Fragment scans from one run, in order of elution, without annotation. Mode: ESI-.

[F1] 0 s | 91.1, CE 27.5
90.9 100
88.9 4
70.9 6
59.0 3

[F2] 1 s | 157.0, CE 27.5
157.0 100
139.0 6
138.3 1
128.0 1
116.9 1
113.1 12
112.2 2
111.0 1

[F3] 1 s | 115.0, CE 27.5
115.0 100
96.9 2
71.0 1

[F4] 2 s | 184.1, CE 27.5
167.2 8
164.9 75
154.9 10
153.9 4
152.8 6
140.9 19
139.9 14
139.0 100
127.1 11
125.0 12
119.4 6
112.0 12
110.9 7
109.0 36
100.9 22
96.9 12
94.2 4
92.9 5
89.0 31
84.2 6
73.0 11
57.0 6

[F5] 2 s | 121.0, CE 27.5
121.0 100
77.0 6

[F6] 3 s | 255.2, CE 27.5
255.0 37
246.0 5
240.0 6
238.0 10
236.7 100
211.2 8
210.1 5
209.0 2
193.6 6
192.2 4
185.0 4
151.2 7
111.2 2

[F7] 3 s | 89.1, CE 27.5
89.0 100
71.0 1

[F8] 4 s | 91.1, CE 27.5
90.9 100
89.0 3
70.9 7
59.0 6

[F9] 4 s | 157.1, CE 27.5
157.0 100
139.0 7
138.1 2
117.0 1
113.9 1
113.0 5
112.2 4
111.1 1
100.9 2
99.0 2
70.9 1

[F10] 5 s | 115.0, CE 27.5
114.9 100
97.1 2
71.0 1

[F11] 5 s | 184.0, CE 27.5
166.0 11
164.9 82
155.0 14
153.3 8
140.7 7
140.0 9
138.9 100
137.1 5
125.9 12
125.0 6
122.9 6
121.1 15
113.0 8
111.1 5
109.0 35
101.0 10
93.1 18
92.0 6
89.0 58
85.1 8
68.9 8
57.0 10

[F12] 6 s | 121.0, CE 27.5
120.9 100
93.1 1
77.0 5

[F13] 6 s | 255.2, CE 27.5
255.4 14
241.8 3
239.2 5
238.0 17
236.8 100
232.0 2
225.9 5
211.0 8
210.1 5
182.2 11

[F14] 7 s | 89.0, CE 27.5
88.9 100

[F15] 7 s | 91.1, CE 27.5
90.9 100
88.9 2
71.0 5
59.1 6

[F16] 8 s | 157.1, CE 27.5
157.1 100
139.9 2
139.0 5
113.0 7
112.0 1
100.9 1
99.0 1
59.2 1

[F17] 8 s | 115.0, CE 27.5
114.9 100
97.0 2
70.9 1

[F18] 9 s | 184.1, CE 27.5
184.4 13
166.9 3
166.0 14
165.1 69
155.2 7
152.9 11
141.0 8
139.8 13
139.0 100
137.2 8
125.0 8
112.9 4
108.9 26
101.1 12
100.0 3
98.1 3
93.0 14
88.9 36
73.0 3
71.1 5
57.9 4
57.1 4

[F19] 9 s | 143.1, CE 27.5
143.0 100
125.1 3
115.0 1
113.0 1
99.9 1
99.0 5
70.9 1

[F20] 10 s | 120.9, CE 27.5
121.0 100
77.0 4

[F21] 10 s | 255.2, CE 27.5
255.0 35
246.9 3
245.8 8
240.1 2
238.0 11
237.0 100
236.1 7
234.4 5
229.0 5
212.4 2
211.2 13
206.9 3
192.0 3
184.3 5
147.7 3
139.1 5
111.3 4

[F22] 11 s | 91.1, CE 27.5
91.0 100
89.0 3
70.9 8
59.1 5

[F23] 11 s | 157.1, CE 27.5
157.1 100
139.1 4
138.3 2
128.4 2
120.0 1
112.9 7
111.0 1

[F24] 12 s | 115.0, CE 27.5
115.0 100
97.0 2
71.0 1

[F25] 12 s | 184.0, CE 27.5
167.3 3
166.2 10
165.1 74
155.9 8
153.0 7
147.0 11
142.0 12
141.2 9
140.2 6
139.1 100
121.2 7
113.0 5
111.1 20
110.2 5
109.0 20
100.9 11
93.9 7
93.0 10
92.3 10
89.0 27
85.3 6
56.9 4

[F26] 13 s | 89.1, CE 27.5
89.1 100
58.9 1

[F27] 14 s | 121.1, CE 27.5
121.0 100
77.0 6

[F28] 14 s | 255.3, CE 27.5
255.0 36
250.8 3
246.7 11
238.2 6
236.9 100
235.9 14
233.5 4
232.8 7
225.2 2
223.0 3
213.4 5
212.2 8
210.9 16
198.8 8
193.2 3
188.3 4
154.1 5
140.9 4
113.0 2
78.8 2

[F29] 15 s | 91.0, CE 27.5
90.9 100
89.0 4
71.0 7
58.9 5

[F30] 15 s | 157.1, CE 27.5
157.1 100
139.1 8
138.0 1
113.9 1
112.9 10
112.0 2
110.8 2
99.1 4
97.0 1
95.0 1

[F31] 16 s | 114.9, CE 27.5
115.0 100
97.0 1
87.1 1
71.0 2

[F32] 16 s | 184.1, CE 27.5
168.0 8
167.1 12
166.0 23
165.1 100
157.1 9
154.1 4
152.9 9
141.0 32
140.2 29
138.9 90
137.3 3
128.2 3
125.0 9
120.9 6
113.0 17
109.0 11
107.8 5
102.0 5
101.1 5
92.0 5
88.8 45
68.6 20

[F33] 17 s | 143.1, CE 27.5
143.0 100
125.0 5
115.1 1
99.1 3
86.9 1

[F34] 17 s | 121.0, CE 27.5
120.9 100
77.0 4

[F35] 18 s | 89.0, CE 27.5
88.9 100

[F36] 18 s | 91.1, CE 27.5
91.0 100
88.9 3
70.9 6
59.0 6

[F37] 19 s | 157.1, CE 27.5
157.0 100
139.1 9
137.9 1
128.9 1
128.0 1
113.9 2
113.0 6
112.2 1
110.9 1
99.1 1

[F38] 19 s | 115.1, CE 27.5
114.8 100
96.9 1
87.0 1
71.0 2

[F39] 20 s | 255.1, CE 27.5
255.4 20
246.5 7
245.7 18
238.0 3
237.0 100
235.8 14
219.0 5
211.1 22
200.3 3
197.3 3
193.0 44
183.0 4
179.1 3
169.0 4
157.3 4
136.8 8
119.1 2
109.1 4

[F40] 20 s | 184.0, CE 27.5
166.2 3
164.9 63
156.1 5
155.2 7
147.2 8
145.0 4
141.0 6
140.1 13
139.1 100
133.3 4
129.1 3
125.1 7
122.9 3
121.1 6
112.8 9
109.0 21
101.1 12
96.9 11
95.9 7
93.1 6
89.0 18
57.0 9

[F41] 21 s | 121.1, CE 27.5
120.9 100
92.9 2
76.9 5

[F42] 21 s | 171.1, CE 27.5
171.1 100
154.2 1
153.1 14
152.1 3
143.0 2
141.1 1
127.9 3
127.0 34
126.1 3
125.0 6
112.9 2
112.1 2
111.1 3
110.0 2
109.0 1
101.1 1
98.9 1
73.0 1

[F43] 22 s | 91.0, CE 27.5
90.9 100
89.0 3
71.0 8
59.0 5

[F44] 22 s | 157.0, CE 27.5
157.2 100
139.1 5
138.3 2
129.0 1
128.0 1
127.1 1
114.9 1
113.0 11
97.0 1
95.1 2

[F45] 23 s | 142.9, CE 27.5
143.0 100
125.2 3
115.1 1
113.9 2
103.0 1
98.8 3
75.1 1

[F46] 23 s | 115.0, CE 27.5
115.0 100
97.0 1

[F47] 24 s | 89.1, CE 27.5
89.0 100
88.2 15

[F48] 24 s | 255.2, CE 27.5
255.2 35
253.5 5
246.6 11
245.9 2
240.2 2
237.9 2
236.9 100
236.0 13
222.3 2
214.0 4
213.1 3
211.2 7
210.3 10
193.4 4
183.2 6
136.9 4

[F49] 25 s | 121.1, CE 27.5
120.9 100
77.0 3

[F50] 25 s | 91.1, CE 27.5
91.0 100
88.9 3
70.9 8
58.9 3

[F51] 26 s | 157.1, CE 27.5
157.0 100
142.0 1
139.0 7
127.1 1
121.1 1
117.1 1
113.9 1
113.1 6
112.0 2
98.0 1
94.9 1
59.1 1

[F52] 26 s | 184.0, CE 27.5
167.2 17
166.0 16
165.1 63
155.1 17
147.1 5
143.0 8
142.2 5
141.2 10
140.1 29
139.0 100
136.9 5
129.0 3
124.8 28
123.0 7
120.9 6
113.0 17
111.2 3
109.0 40
100.9 13
96.9 11
92.9 6
89.0 38

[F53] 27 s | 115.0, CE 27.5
114.9 100
96.8 2
86.9 1
71.0 1

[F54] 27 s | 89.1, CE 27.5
88.9 100
71.0 1

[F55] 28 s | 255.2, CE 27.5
255.1 30
247.0 2
245.8 2
237.9 8
237.0 100
236.2 14
214.1 3
212.4 4
210.9 22
209.9 19
198.6 5
196.8 3
194.1 4
193.3 3
192.4 2
173.1 3
167.2 2
155.1 7
144.2 6
119.4 4
113.9 2

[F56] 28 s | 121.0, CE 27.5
121.0 100
93.0 1
77.0 3

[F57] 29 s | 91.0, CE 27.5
91.1 100
89.0 2
70.9 8
58.9 7

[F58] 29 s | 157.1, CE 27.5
157.1 100
139.0 8
138.0 1
114.0 1
113.0 8
100.8 2
99.1 1
73.0 2

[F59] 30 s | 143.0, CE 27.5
143.0 100
124.9 2
124.2 2
98.9 4
98.0 1
97.0 1
85.0 1

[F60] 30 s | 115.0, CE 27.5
114.9 100
97.1 1
70.9 2

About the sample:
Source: Rattus norvegicus
Acquired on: Thermo Q Exactive Orbitrap
Study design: Study of cerebral metabolite pools in rat brain after acute cocaine injection and after withdrawal following repeated cocaine, compared with controls.
Method: negative mode, reversed phase C18-PFP
Material: brain tissue
Run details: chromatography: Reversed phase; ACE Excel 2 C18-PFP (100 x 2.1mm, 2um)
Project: Cocaine administration and withdrawal
